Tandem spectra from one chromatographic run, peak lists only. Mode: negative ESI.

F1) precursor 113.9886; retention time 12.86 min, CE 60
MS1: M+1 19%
+++ (> 20 %): m/z 68.996,69.999
++ (5–20 %): m/z 113.989

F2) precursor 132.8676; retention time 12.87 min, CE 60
+++ (> 20 %): m/z 132.868,102.932,115.921
++ (5–20 %): m/z 100.934,117.919,99.926,102.938,78.959
+ (≤ 5 %): m/z 104.987,101.924,96.969,101.934,119.002

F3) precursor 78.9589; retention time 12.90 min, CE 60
+++ (> 20 %): m/z 78.959
+ (≤ 5 %): m/z 62.964

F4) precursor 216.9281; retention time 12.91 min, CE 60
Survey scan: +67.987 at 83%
+++ (> 20 %): m/z 78.959,96.970

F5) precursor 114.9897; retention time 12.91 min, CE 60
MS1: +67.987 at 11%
+++ (> 20 %): m/z 68.996
+ (≤ 5 %): m/z 114.990,69.999,102.989,99.926

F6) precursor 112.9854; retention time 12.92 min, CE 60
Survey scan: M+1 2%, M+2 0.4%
+++ (> 20 %): m/z 68.996
+ (≤ 5 %): m/z 112.986

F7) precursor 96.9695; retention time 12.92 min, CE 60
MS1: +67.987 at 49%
+++ (> 20 %): m/z 78.959
++ (5–20 %): m/z 96.970

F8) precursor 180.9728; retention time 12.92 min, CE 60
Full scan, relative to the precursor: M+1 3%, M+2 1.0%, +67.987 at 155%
+++ (> 20 %): m/z 68.996,112.986,86.986
+ (≤ 5 %): m/z 78.959

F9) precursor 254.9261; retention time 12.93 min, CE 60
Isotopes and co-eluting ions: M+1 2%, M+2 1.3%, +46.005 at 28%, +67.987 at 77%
+++ (> 20 %): m/z 78.959,186.939

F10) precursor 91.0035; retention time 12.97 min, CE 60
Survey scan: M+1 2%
+++ (> 20 %): m/z 52.002

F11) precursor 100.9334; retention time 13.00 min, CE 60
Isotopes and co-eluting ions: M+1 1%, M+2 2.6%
+++ (> 20 %): m/z 100.934
++ (5–20 %): m/z 83.931
+ (≤ 5 %): m/z 98.932

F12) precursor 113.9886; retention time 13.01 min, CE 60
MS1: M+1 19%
+++ (> 20 %): m/z 68.996,69.999
++ (5–20 %): m/z 113.989

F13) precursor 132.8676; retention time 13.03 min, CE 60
+++ (> 20 %): m/z 132.868,102.932,115.921
++ (5–20 %): m/z 100.934,78.959,104.987,117.919,96.969,102.938,99.926
+ (≤ 5 %): m/z 101.924,117.926,90.972

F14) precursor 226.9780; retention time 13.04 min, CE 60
+++ (> 20 %): m/z 78.959,68.996,136.932
++ (5–20 %): m/z 164.927,180.922,130.984,112.986,102.989,104.984,158.979
+ (≤ 5 %): m/z 62.964,132.979,76.989,86.994,96.970

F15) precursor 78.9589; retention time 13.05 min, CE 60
+++ (> 20 %): m/z 78.959
+ (≤ 5 %): m/z 62.964

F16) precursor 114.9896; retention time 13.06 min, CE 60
+++ (> 20 %): m/z 68.996
+ (≤ 5 %): m/z 102.989,69.999,114.990,99.926

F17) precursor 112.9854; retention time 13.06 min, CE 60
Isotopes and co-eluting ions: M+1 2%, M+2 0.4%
+++ (> 20 %): m/z 68.996
+ (≤ 5 %): m/z 112.986

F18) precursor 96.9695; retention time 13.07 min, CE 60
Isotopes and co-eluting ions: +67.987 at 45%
+++ (> 20 %): m/z 78.959
++ (5–20 %): m/z 96.970

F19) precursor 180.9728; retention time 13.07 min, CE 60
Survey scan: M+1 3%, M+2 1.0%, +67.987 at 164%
+++ (> 20 %): m/z 68.996,112.986,86.986
++ (5–20 %): m/z 78.959

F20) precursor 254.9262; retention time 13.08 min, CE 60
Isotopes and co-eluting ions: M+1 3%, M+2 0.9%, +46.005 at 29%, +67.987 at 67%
+++ (> 20 %): m/z 78.959,186.939
+ (≤ 5 %): m/z 112.986

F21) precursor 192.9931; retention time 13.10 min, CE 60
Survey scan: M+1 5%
+++ (> 20 %): m/z 105.014,61.024,149.004,130.940,104.909,102.934,90.934
++ (5–20 %): m/z 78.959,192.993,89.926,148.899,146.923
+ (≤ 5 %): m/z 120.954,79.957,115.156,190.896,75.013

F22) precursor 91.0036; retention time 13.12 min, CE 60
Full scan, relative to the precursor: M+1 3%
+++ (> 20 %): m/z 72.985,57.244,52.860,55.158,72.080

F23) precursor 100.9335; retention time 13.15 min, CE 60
+++ (> 20 %): m/z 100.934
++ (5–20 %): m/z 83.931
+ (≤ 5 %): m/z 98.932

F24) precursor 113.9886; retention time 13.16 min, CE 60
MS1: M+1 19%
+++ (> 20 %): m/z 68.996,69.999
+ (≤ 5 %): m/z 113.989

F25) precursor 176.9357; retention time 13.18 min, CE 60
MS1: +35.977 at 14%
+++ (> 20 %): m/z 78.959
++ (5–20 %): m/z 158.925,146.898,176.936
+ (≤ 5 %): m/z 120.962,118.966,148.966,120.970

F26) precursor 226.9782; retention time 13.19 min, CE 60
+++ (> 20 %): m/z 78.959,136.932,68.996
++ (5–20 %): m/z 164.927,180.922,112.986
+ (≤ 5 %): m/z 62.964,130.984,102.989,96.970

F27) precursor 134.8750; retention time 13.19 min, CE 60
+++ (> 20 %): m/z 96.970,78.959,99.926

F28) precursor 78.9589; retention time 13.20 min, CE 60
+++ (> 20 %): m/z 78.959
+ (≤ 5 %): m/z 62.964

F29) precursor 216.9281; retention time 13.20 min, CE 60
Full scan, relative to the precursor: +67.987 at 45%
+++ (> 20 %): m/z 78.959,96.970

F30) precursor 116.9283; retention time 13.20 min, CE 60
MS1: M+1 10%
+++ (> 20 %): m/z 116.929,99.926
++ (5–20 %): m/z 100.926

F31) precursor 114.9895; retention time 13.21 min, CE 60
+++ (> 20 %): m/z 68.996
+ (≤ 5 %): m/z 69.999,114.990,97.931

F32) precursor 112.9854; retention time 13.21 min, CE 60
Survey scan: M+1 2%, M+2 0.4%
+++ (> 20 %): m/z 68.996
+ (≤ 5 %): m/z 112.986

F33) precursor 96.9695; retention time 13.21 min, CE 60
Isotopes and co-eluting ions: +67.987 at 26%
+++ (> 20 %): m/z 78.959
++ (5–20 %): m/z 96.970

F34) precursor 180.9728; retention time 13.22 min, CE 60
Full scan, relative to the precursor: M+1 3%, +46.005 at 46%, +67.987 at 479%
+++ (> 20 %): m/z 68.996,112.986,86.986,78.959
++ (5–20 %): m/z 136.872
+ (≤ 5 %): m/z 96.969,92.994,136.984,92.920

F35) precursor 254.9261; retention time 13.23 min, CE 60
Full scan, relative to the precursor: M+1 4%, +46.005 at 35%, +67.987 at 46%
+++ (> 20 %): m/z 78.959,186.939
++ (5–20 %): m/z 164.894

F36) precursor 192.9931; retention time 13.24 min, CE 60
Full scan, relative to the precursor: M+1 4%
+++ (> 20 %): m/z 105.014,61.024,149.004,104.909,90.934
++ (5–20 %): m/z 192.994,102.934,130.940,78.959,79.957,125.001
+ (≤ 5 %): m/z 146.925,120.955,89.926,164.979

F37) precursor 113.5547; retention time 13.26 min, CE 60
+++ (> 20 %): m/z 68.996,69.999

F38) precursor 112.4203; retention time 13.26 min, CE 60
+++ (> 20 %): m/z 68.996

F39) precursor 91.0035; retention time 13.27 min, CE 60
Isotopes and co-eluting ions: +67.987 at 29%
+++ (> 20 %): m/z 85.161,63.044,53.217,56.252

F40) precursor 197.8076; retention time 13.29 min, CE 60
+++ (> 20 %): m/z 162.839,160.842,197.808
++ (5–20 %): m/z 61.988
+ (≤ 5 %): m/z 68.996

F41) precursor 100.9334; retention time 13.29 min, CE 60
+++ (> 20 %): m/z 100.934
++ (5–20 %): m/z 83.931
+ (≤ 5 %): m/z 68.996,73.029,83.110

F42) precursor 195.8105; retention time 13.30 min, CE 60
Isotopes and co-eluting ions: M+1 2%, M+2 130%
+++ (> 20 %): m/z 160.842,195.811
+ (≤ 5 %): m/z 110.976,61.988

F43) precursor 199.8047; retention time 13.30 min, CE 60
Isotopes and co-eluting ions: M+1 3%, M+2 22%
+++ (> 20 %): m/z 162.839,164.836,199.805
++ (5–20 %): m/z 61.988

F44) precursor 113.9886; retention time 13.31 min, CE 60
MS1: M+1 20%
+++ (> 20 %): m/z 68.996,69.999
+ (≤ 5 %): m/z 113.989

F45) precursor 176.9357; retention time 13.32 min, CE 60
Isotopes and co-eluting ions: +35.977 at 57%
+++ (> 20 %): m/z 78.959
++ (5–20 %): m/z 158.925,176.936

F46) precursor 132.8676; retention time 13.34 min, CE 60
+++ (> 20 %): m/z 132.868
++ (5–20 %): m/z 96.970,78.959
+ (≤ 5 %): m/z 115.921,102.932,100.934,71.014,117.919,99.926,115.004,102.938

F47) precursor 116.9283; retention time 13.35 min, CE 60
+++ (> 20 %): m/z 116.929,99.926

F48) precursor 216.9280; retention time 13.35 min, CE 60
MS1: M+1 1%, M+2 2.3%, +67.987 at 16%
+++ (> 20 %): m/z 78.959,96.970

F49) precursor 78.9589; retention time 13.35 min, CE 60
+++ (> 20 %): m/z 78.959
+ (≤ 5 %): m/z 62.964

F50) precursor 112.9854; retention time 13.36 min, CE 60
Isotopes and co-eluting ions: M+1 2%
+++ (> 20 %): m/z 68.996
+ (≤ 5 %): m/z 112.986

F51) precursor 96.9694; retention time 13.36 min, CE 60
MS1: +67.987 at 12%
+++ (> 20 %): m/z 78.959
++ (5–20 %): m/z 96.970

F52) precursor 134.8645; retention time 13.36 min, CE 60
+++ (> 20 %): m/z 134.865
+ (≤ 5 %): m/z 78.959,96.970,99.926

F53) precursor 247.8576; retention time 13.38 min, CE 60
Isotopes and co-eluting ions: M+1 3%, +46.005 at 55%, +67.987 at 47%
+++ (> 20 %): m/z 78.959,247.858
+ (≤ 5 %): m/z 185.902

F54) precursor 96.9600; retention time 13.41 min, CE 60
+++ (> 20 %): m/z 78.959
+ (≤ 5 %): m/z 96.960

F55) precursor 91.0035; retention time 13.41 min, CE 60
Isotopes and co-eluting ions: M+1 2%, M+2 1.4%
+++ (> 20 %): m/z 70.492,80.696,59.486,75.867,52.539

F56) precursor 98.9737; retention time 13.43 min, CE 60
+++ (> 20 %): m/z 80.963,78.959
++ (5–20 %): m/z 98.974
+ (≤ 5 %): m/z 81.953

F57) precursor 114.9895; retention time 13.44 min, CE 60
+++ (> 20 %): m/z 68.996,97.931
++ (5–20 %): m/z 78.959
+ (≤ 5 %): m/z 69.999,114.990

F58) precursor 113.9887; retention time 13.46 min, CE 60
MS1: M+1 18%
+++ (> 20 %): m/z 68.996,69.999
++ (5–20 %): m/z 113.989

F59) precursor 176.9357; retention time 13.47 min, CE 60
+++ (> 20 %): m/z 78.959
++ (5–20 %): m/z 158.925,176.936

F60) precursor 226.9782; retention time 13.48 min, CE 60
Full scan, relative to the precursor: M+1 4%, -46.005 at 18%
+++ (> 20 %): m/z 78.959,68.996,136.932,112.986
++ (5–20 %): m/z 164.927,180.923
+ (≤ 5 %): m/z 62.964,152.918,96.970,126.905

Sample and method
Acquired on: Thermo Q Exactive Orbitrap
Run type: pooled QC
Method: negative mode
Sample: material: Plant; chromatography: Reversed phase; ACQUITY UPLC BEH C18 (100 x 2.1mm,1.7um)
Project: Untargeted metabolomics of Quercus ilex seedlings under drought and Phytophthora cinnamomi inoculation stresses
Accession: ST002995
